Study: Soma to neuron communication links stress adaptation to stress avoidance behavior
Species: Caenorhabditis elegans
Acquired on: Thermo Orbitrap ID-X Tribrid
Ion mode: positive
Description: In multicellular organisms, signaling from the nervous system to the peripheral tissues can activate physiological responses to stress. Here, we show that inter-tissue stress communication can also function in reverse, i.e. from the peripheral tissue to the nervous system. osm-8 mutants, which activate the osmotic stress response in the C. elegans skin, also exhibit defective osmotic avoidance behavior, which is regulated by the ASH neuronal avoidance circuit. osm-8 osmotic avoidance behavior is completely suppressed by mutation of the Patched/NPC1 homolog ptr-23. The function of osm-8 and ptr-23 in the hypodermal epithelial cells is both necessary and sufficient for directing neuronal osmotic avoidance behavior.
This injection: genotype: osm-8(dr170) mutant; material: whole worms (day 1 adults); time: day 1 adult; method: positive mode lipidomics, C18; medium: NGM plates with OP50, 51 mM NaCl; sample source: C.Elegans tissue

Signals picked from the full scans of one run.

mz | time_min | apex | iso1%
429.2270 | 1.43 | 3.1e5 | -
358.2950 | 1.43 | 2.0e5 | -
518.2748 | 1.43 | 1.9e5 | -
832.3898 | 1.43 | 1.8e5 | -
294.8610 | 1.43 | 1.8e5 | -
372.2380 | 1.43 | 1.7e5 | -
574.3007 | 1.43 | 1.4e5 | -
354.3002 | 1.43 | 1.3e5 | -
276.1805 | 1.43 | 1.2e5 | -
488.2853 | 1.43 | 1.2e5 | -
334.1860 | 1.46 | 7.0e5 | -
307.2630 | 1.46 | 4.7e5 | 22
418.2435 | 1.46 | 3.2e5 | -
368.3158 | 1.46 | 2.7e5 | -
490.2433 | 1.46 | 2.0e5 | -
255.1228 | 1.46 | 2.0e5 | -
285.1696 | 1.46 | 1.9e5 | -
400.3055 | 1.46 | 1.4e5 | -
788.3636 | 1.46 | 1.3e5 | -
466.2920 | 1.46 | 1.3e5 | -
271.1149 | 1.46 | 1.2e5 | -
386.3264 | 1.46 | 1.2e5 | -
430.3161 | 1.46 | 1.2e5 | -
876.4159 | 1.46 | 1.2e5 | -
391.3204 | 1.46 | 1.2e5 | -
393.2996 | 1.46 | 1.1e5 | -
331.1751 | 1.46 | 1.0e5 | -
625.4420 | 1.49 | 7.9e5 | 34
1051.7147 | 1.49 | 7.1e5 | 66
388.2415 | 1.49 | 5.7e5 | 26
309.2423 | 1.49 | 4.2e5 | 28
374.2536 | 1.49 | 2.2e5 | -
378.2484 | 1.49 | 2.1e5 | -
438.2696 | 1.49 | 1.7e5 | -
356.3158 | 1.49 | 1.4e5 | -
279.1015 | 1.49 | 1.3e5 | -
399.1991 | 1.49 | 1.3e5 | -
383.2423 | 1.49 | 1.1e5 | -
326.2689 | 1.49 | 1.1e5 | -
567.3637 | 1.51 | 9.5e5 | 40
584.3062 | 1.51 | 5.2e5 | 35
516.3076 | 1.51 | 4.0e5 | 33
564.3378 | 1.51 | 2.3e5 | -
351.5777 | 1.51 | 2.1e5 | -
597.3014 | 1.51 | 1.5e5 | -
443.2921 | 1.51 | 1.5e5 | -
626.3534 | 1.51 | 1.4e5 | -
569.2930 | 1.51 | 1.2e5 | -
539.2481 | 1.51 | 1.1e5 | -
476.3216 | 1.51 | 1.1e5 | -
561.2304 | 1.54 | 3.8e5 | -
257.1383 | 1.54 | 2.0e5 | -
496.3023 | 1.54 | 1.4e5 | -
369.1884 | 1.54 | 1.3e5 | -
674.3647 | 1.54 | 9.8e4 | -
311.2580 | 1.56 | 2.8e5 | -
253.2161 | 1.56 | 2.6e5 | -
576.3692 | 1.56 | 2.6e5 | -
506.2574 | 1.56 | 1.7e5 | -
534.2885 | 1.56 | 1.7e5 | -
376.1966 | 1.56 | 1.7e5 | -
650.3650 | 1.56 | 1.4e5 | -
482.3837 | 1.56 | 1.4e5 | -
506.3329 | 1.56 | 1.4e5 | -
562.3219 | 1.56 | 1.4e5 | -
454.3889 | 1.56 | 1.1e5 | -
370.2587 | 1.56 | 1.0e5 | -
379.2841 | 1.56 | 1.0e5 | -
318.1910 | 1.59 | 8.1e5 | -
392.2642 | 1.59 | 2.7e5 | -
360.2017 | 1.59 | 2.3e5 | -
613.4059 | 1.59 | 2.0e5 | -
444.2587 | 1.59 | 1.5e5 | -
268.2271 | 1.59 | 1.3e5 | -
400.2693 | 1.59 | 1.3e5 | -
429.2357 | 1.59 | 1.2e5 | -
283.1148 | 1.59 | 1.1e5 | -
482.2958 | 1.59 | 1.1e5 | -
388.3421 | 1.59 | 1.0e5 | -
251.2005 | 1.61 | 7.1e5 | 18
448.2904 | 1.61 | 3.2e5 | -
334.2223 | 1.61 | 2.9e5 | -
322.1860 | 1.61 | 2.5e5 | -
394.2434 | 1.61 | 1.8e5 | -
309.2787 | 1.61 | 1.6e5 | -
396.2226 | 1.61 | 1.4e5 | -
327.2165 | 1.61 | 1.3e5 | -
319.2631 | 1.61 | 1.2e5 | -
353.1570 | 1.61 | 1.2e5 | -
374.2173 | 1.64 | 2.8e5 | -
464.2853 | 1.64 | 2.7e5 | -
516.2427 | 1.64 | 1.9e5 | -
253.1437 | 1.64 | 1.5e5 | -
642.4406 | 1.64 | 1.3e5 | -
361.1968 | 1.64 | 1.1e5 | -
502.3369 | 1.64 | 1.0e5 | -
352.2329 | 1.66 | 2.9e5 | -
568.3479 | 1.66 | 2.7e5 | 38
266.1499 | 1.66 | 2.7e5 | -
711.4064 | 1.66 | 2.2e5 | 50
478.3009 | 1.66 | 2.1e5 | -
474.3060 | 1.66 | 2.1e5 | -
559.3005 | 1.66 | 2.0e5 | 52
587.3322 | 1.66 | 1.9e5 | 55
576.8708 | 1.66 | 1.7e5 | -
458.2932 | 1.66 | 1.7e5 | -
492.3076 | 1.66 | 1.6e5 | -
446.3110 | 1.66 | 1.6e5 | -
472.3265 | 1.66 | 1.0e5 | -
600.3273 | 1.66 | 9.9e4 | -
554.3321 | 1.69 | 9.6e5 | 27
395.2062 | 1.69 | 9.5e5 | 24
467.2274 | 1.69 | 8.6e5 | 25
525.2805 | 1.69 | 5.9e5 | 26
510.2695 | 1.69 | 3.1e5 | -
696.3870 | 1.69 | 3.1e5 | 37
540.3166 | 1.69 | 2.4e5 | -
526.3002 | 1.69 | 1.6e5 | -
505.1835 | 1.69 | 1.3e5 | -
458.3111 | 1.69 | 1.1e5 | -
474.3422 | 1.69 | 1.0e5 | -
462.3060 | 1.71 | 2.2e5 | -
321.2788 | 1.71 | 1.8e5 | -
420.2227 | 1.71 | 1.2e5 | -
292.1754 | 1.71 | 1.1e5 | -
345.1519 | 1.71 | 1.0e5 | -
273.1332 | 1.71 | 1.0e5 | -
421.2630 | 1.71 | 1.0e5 | -
401.2161 | 1.71 | 9.8e4 | -
346.2223 | 1.74 | 5.3e5 | 20
384.3108 | 1.74 | 4.9e5 | 24
388.2416 | 1.74 | 3.5e5 | -
857.4640 | 1.74 | 3.0e5 | 50
442.2581 | 1.74 | 2.6e5 | -
452.2489 | 1.74 | 2.5e5 | -
300.1805 | 1.74 | 2.3e5 | -
416.2641 | 1.74 | 2.2e5 | -
294.2063 | 1.74 | 2.2e5 | -
491.2873 | 1.74 | 2.0e5 | 62
251.1281 | 1.74 | 2.0e5 | -
422.2746 | 1.74 | 1.9e5 | -
324.2614 | 1.74 | 1.8e5 | -
352.1966 | 1.74 | 1.8e5 | -
414.2267 | 1.74 | 1.8e5 | -
444.2954 | 1.74 | 1.7e5 | -
255.2318 | 1.74 | 1.5e5 | -
277.1799 | 1.74 | 1.4e5 | -
443.2628 | 1.74 | 1.3e5 | -
287.1490 | 1.74 | 1.2e5 | -
412.3783 | 1.74 | 1.1e5 | -
438.2332 | 1.74 | 1.0e5 | -
455.1712 | 1.74 | 1.0e5 | -
263.0848 | 1.74 | 1.0e5 | -
273.1697 | 1.74 | 9.7e4 | -
274.1648 | 1.77 | 3.2e5 | -
384.3472 | 1.77 | 2.9e5 | -
446.3263 | 1.77 | 2.9e5 | -
298.3468 | 1.77 | 2.3e5 | -
466.3011 | 1.77 | 1.5e5 | -
329.1959 | 1.77 | 1.5e5 | -
305.2474 | 1.77 | 1.3e5 | -
387.1994 | 1.77 | 1.1e5 | -
399.2374 | 1.77 | 1.1e5 | -
616.4631 | 1.77 | 1.0e5 | -
308.2067 | 1.77 | 9.9e4 | -
256.2271 | 1.79 | 8.0e5 | 15
450.2041 | 1.79 | 5.2e5 | 27
350.2172 | 1.79 | 4.0e5 | -
367.3206 | 1.79 | 3.1e5 | -
491.2307 | 1.79 | 2.6e5 | -
283.1541 | 1.79 | 2.3e5 | -
432.2954 | 1.79 | 2.2e5 | -
362.2537 | 1.79 | 1.3e5 | -
528.4106 | 1.79 | 1.3e5 | -
493.2273 | 1.79 | 1.2e5 | -
423.3468 | 1.79 | 1.1e5 | -
472.2903 | 1.82 | 1.0e6 | 25
267.2318 | 1.82 | 7.3e5 | 19
442.7911 | 1.82 | 5.7e5 | -
408.2591 | 1.82 | 3.8e5 | -
564.3060 | 1.82 | 3.6e5 | 31
343.1540 | 1.82 | 1.7e5 | -
364.1966 | 1.82 | 1.7e5 | -
572.4367 | 1.82 | 1.5e5 | -
388.2118 | 1.82 | 1.5e5 | -
323.1464 | 1.82 | 1.5e5 | -
382.3316 | 1.82 | 1.1e5 | -
365.1359 | 1.82 | 1.1e5 | -
414.3577 | 1.82 | 1.1e5 | -
508.3117 | 1.82 | 1.0e5 | -
434.3110 | 1.82 | 1.0e5 | -
536.3062 | 1.82 | 1.0e5 | -
323.2580 | 1.84 | 8.3e5 | -
406.2434 | 1.84 | 5.1e5 | -
325.2737 | 1.84 | 3.4e5 | 25
342.3001 | 1.84 | 1.9e5 | -
274.2741 | 1.84 | 1.5e5 | -
294.8610 | 1.84 | 1.4e5 | -
314.2689 | 1.84 | 1.2e5 | -
293.1747 | 1.84 | 1.0e5 | -
480.3081 | 1.87 | 5.2e5 | 35
390.2485 | 1.87 | 4.3e5 | -
299.1491 | 1.87 | 1.6e5 | -
372.3107 | 1.87 | 1.6e5 | -
390.2849 | 1.87 | 1.5e5 | -
522.3271 | 1.87 | 1.3e5 | -
382.2434 | 1.87 | 1.2e5 | -
640.3609 | 1.89 | 6.8e5 | 37
1121.7207 | 1.89 | 4.0e5 | 68
306.1910 | 1.89 | 2.8e5 | -
340.2846 | 1.89 | 2.0e5 | -
355.2843 | 1.89 | 2.0e5 | -
440.3581 | 1.89 | 1.8e5 | -
386.2900 | 1.89 | 1.5e5 | -
327.1413 | 1.89 | 1.5e5 | -
300.2532 | 1.89 | 1.1e5 | -
530.2958 | 1.89 | 1.0e5 | -
309.1307 | 1.89 | 9.8e4 | -
484.3843 | 1.92 | 1.9e5 | -
430.9606 | 1.92 | 1.8e5 | -
377.3048 | 1.92 | 1.2e5 | -
411.3104 | 1.92 | 1.2e5 | -
274.2165 | 1.92 | 1.1e5 | -
654.3764 | 1.92 | 1.0e5 | -
357.2146 | 1.94 | 5.9e5 | 46
735.4037 | 1.94 | 4.8e5 | 30
286.2740 | 1.94 | 3.1e5 | -
268.2634 | 1.94 | 3.0e5 | -
396.3319 | 1.94 | 1.6e5 | -
294.2427 | 1.94 | 1.3e5 | -
672.3867 | 1.94 | 1.1e5 | -
476.2766 | 1.97 | 3.4e5 | 30
645.9371 | 1.97 | 3.3e5 | 80
313.1435 | 1.97 | 1.7e5 | -
742.4767 | 1.97 | 1.5e5 | -
605.8918 | 1.97 | 1.4e5 | -
540.3059 | 1.97 | 1.1e5 | -
289.2162 | 1.97 | 1.1e5 | -
400.3420 | 1.97 | 1.1e5 | -
335.2792 | 1.97 | 1.0e5 | -
464.2768 | 1.99 | 1.6e5 | -
810.5473 | 1.99 | 1.1e5 | -
328.2036 | 2.02 | 5.1e5 | 20
269.2475 | 2.02 | 4.7e5 | 19
468.3084 | 2.02 | 4.3e5 | 30
286.1566 | 2.02 | 3.4e5 | -
373.2615 | 2.02 | 1.9e5 | -
431.2949 | 2.02 | 1.4e5 | -
506.3231 | 2.04 | 2.8e5 | 34
313.1637 | 2.04 | 1.2e5 | -
528.2720 | 2.04 | 1.1e5 | -
308.2796 | 2.04 | 9.6e4 | -
334.1780 | 2.07 | 3.8e5 | 24
291.2530 | 2.07 | 2.3e5 | -
616.3606 | 2.07 | 2.0e5 | 37
318.2426 | 2.07 | 9.8e4 | -
377.1270 | 2.09 | 2.3e5 | -
349.2410 | 2.09 | 1.6e5 | -
319.1129 | 2.09 | 1.4e5 | -
352.2481 | 2.09 | 1.2e5 | -
395.0998 | 2.12 | 4.4e5 | 17
666.3768 | 2.12 | 2.9e5 | 35
682.3713 | 2.12 | 1.4e5 | -
426.2616 | 2.15 | 2.0e5 | -
698.4029 | 2.15 | 1.6e5 | -
326.2689 | 2.15 | 1.4e5 | -
674.5046 | 2.15 | 1.2e5 | -
798.3901 | 2.15 | 1.1e5 | -
292.2245 | 2.15 | 1.1e5 | -
452.2771 | 2.17 | 4.2e5 | 18
301.1500 | 2.17 | 2.0e5 | -
366.2637 | 2.17 | 1.4e5 | -
338.2326 | 2.17 | 1.3e5 | -
265.1437 | 2.17 | 1.3e5 | -
396.0971 | 2.17 | 9.6e4 | -
279.1511 | 2.20 | 3.1e5 | -
332.3311 | 2.20 | 2.6e5 | -
329.1570 | 2.20 | 2.0e5 | -
421.2326 | 2.20 | 1.7e5 | -
586.4525 | 2.22 | 1.9e5 | 44
630.4785 | 2.22 | 1.5e5 | -
258.2427 | 2.25 | 2.8e5 | -
386.3264 | 2.25 | 1.5e5 | -
566.3178 | 2.25 | 1.1e5 | -
391.3205 | 2.27 | 2.3e5 | -
542.4262 | 2.27 | 2.0e5 | -
692.3915 | 2.27 | 1.9e5 | -
812.4212 | 2.27 | 1.8e5 | -
634.3705 | 2.27 | 1.5e5 | -
370.3315 | 2.27 | 1.1e5 | -
295.2631 | 2.30 | 3.9e5 | 20
351.2528 | 2.30 | 2.2e5 | -
605.3898 | 2.30 | 1.9e5 | -
320.2583 | 2.30 | 1.3e5 | -
455.2251 | 2.30 | 1.2e5 | -
461.2735 | 2.30 | 9.6e4 | -
440.2770 | 2.32 | 4.9e5 | -
598.3821 | 2.32 | 3.3e5 | 65
434.2383 | 2.32 | 2.2e5 | -
636.3862 | 2.32 | 1.5e5 | -
358.2588 | 2.32 | 1.4e5 | -
424.2540 | 2.32 | 1.3e5 | -
1040.6262 | 2.32 | 1.3e5 | 65
416.3369 | 2.32 | 1.0e5 | -
299.2580 | 2.32 | 9.7e4 | -
300.3260 | 2.35 | 2.7e5 | -
498.3998 | 2.35 | 2.4e5 | 32
424.3421 | 2.35 | 1.9e5 | -
520.8168 | 2.35 | 1.7e5 | 73
316.2481 | 2.35 | 1.1e5 | -
459.2200 | 2.35 | 1.1e5 | -
434.3109 | 2.35 | 1.1e5 | -
460.2539 | 2.35 | 9.6e4 | -
362.2173 | 2.37 | 9.4e5 | -
502.2924 | 2.37 | 7.5e5 | 34
642.3768 | 2.37 | 3.3e5 | 35
682.4077 | 2.37 | 2.6e5 | 44
454.3737 | 2.37 | 2.5e5 | -
351.2893 | 2.37 | 2.1e5 | -
460.2693 | 2.37 | 2.1e5 | -
466.3010 | 2.37 | 1.5e5 | -
504.3057 | 2.37 | 1.3e5 | -
456.3684 | 2.37 | 1.1e5 | -
502.3374 | 2.37 | 1.0e5 | -
357.1519 | 2.37 | 9.8e4 | -
593.3639 | 2.37 | 9.7e4 | -
706.4079 | 2.40 | 2.2e5 | 42
311.1462 | 2.40 | 1.4e5 | -
383.1676 | 2.42 | 1.6e5 | -
520.3120 | 2.42 | 1.3e5 | -
488.3216 | 2.42 | 1.3e5 | -
444.3316 | 2.42 | 1.1e5 | -
513.8089 | 2.45 | 4.3e5 | 56
1026.6108 | 2.45 | 3.0e5 | 55
674.4022 | 2.45 | 2.7e5 | -
410.3475 | 2.45 | 2.3e5 | -
810.5586 | 2.45 | 2.1e5 | 36
408.2227 | 2.45 | 2.1e5 | -
756.4438 | 2.45 | 1.2e5 | -
295.1516 | 2.45 | 1.0e5 | -
436.2540 | 2.47 | 3.8e5 | -
766.5310 | 2.47 | 3.0e5 | 44
337.2736 | 2.47 | 2.9e5 | -
272.2947 | 2.47 | 2.6e5 | -
388.2330 | 2.47 | 2.3e5 | -
500.2748 | 2.47 | 2.2e5 | -
581.3794 | 2.47 | 1.6e5 | -
349.2948 | 2.47 | 1.6e5 | -
350.3264 | 2.47 | 1.3e5 | -
689.9633 | 2.47 | 1.3e5 | -
366.3213 | 2.47 | 1.3e5 | -
322.2951 | 2.47 | 1.1e5 | -
414.2849 | 2.47 | 1.1e5 | -
486.3424 | 2.47 | 9.8e4 | -
426.2696 | 2.47 | 9.7e4 | -
296.2583 | 2.50 | 4.6e5 | -
722.5047 | 2.50 | 3.8e5 | 45
542.3215 | 2.50 | 2.5e5 | -
668.3924 | 2.50 | 1.5e5 | -
440.2770 | 2.53 | 5.1e5 | -
258.2215 | 2.53 | 3.7e5 | 24
288.1805 | 2.53 | 2.4e5 | -
416.3004 | 2.53 | 1.7e5 | -
261.2423 | 2.53 | 1.3e5 | -
504.3167 | 2.53 | 1.3e5 | -
327.2511 | 2.53 | 1.0e5 | -
688.5197 | 2.53 | 1.0e5 | -
678.4783 | 2.55 | 5.3e5 | 38
580.3601 | 2.55 | 3.7e5 | 32
305.2685 | 2.55 | 3.5e5 | -
506.3324 | 2.55 | 1.6e5 | -
335.1895 | 2.55 | 1.4e5 | -
502.2736 | 2.55 | 1.3e5 | -
739.9714 | 2.55 | 1.2e5 | 103
336.2380 | 2.55 | 1.2e5 | -
692.4125 | 2.58 | 1.2e5 | -
482.2959 | 2.58 | 1.1e5 | -
372.3471 | 2.60 | 3.1e5 | -
655.3979 | 2.60 | 2.9e5 | 79
622.3707 | 2.60 | 2.7e5 | -
842.4529 | 2.60 | 2.3e5 | -
326.3781 | 2.60 | 2.0e5 | -
1309.7892 | 2.60 | 1.3e5 | -
644.4942 | 2.60 | 1.3e5 | -
1040.4424 | 2.60 | 1.0e5 | -
634.4522 | 2.63 | 8.2e5 | 37
600.4680 | 2.63 | 1.8e5 | -
381.1883 | 2.63 | 1.6e5 | -
499.2513 | 2.63 | 1.2e5 | -
350.2536 | 2.63 | 1.1e5 | -
460.3266 | 2.63 | 1.1e5 | -
302.1597 | 2.63 | 1.0e5 | -
412.3420 | 2.65 | 9.0e5 | 23
618.3761 | 2.65 | 5.9e5 | 37
432.2954 | 2.65 | 3.0e5 | -
556.4418 | 2.65 | 2.2e5 | -
718.4285 | 2.65 | 1.2e5 | -
258.2790 | 2.65 | 1.2e5 | -
686.4022 | 2.65 | 9.7e4 | -
308.2067 | 2.65 | 9.7e4 | -
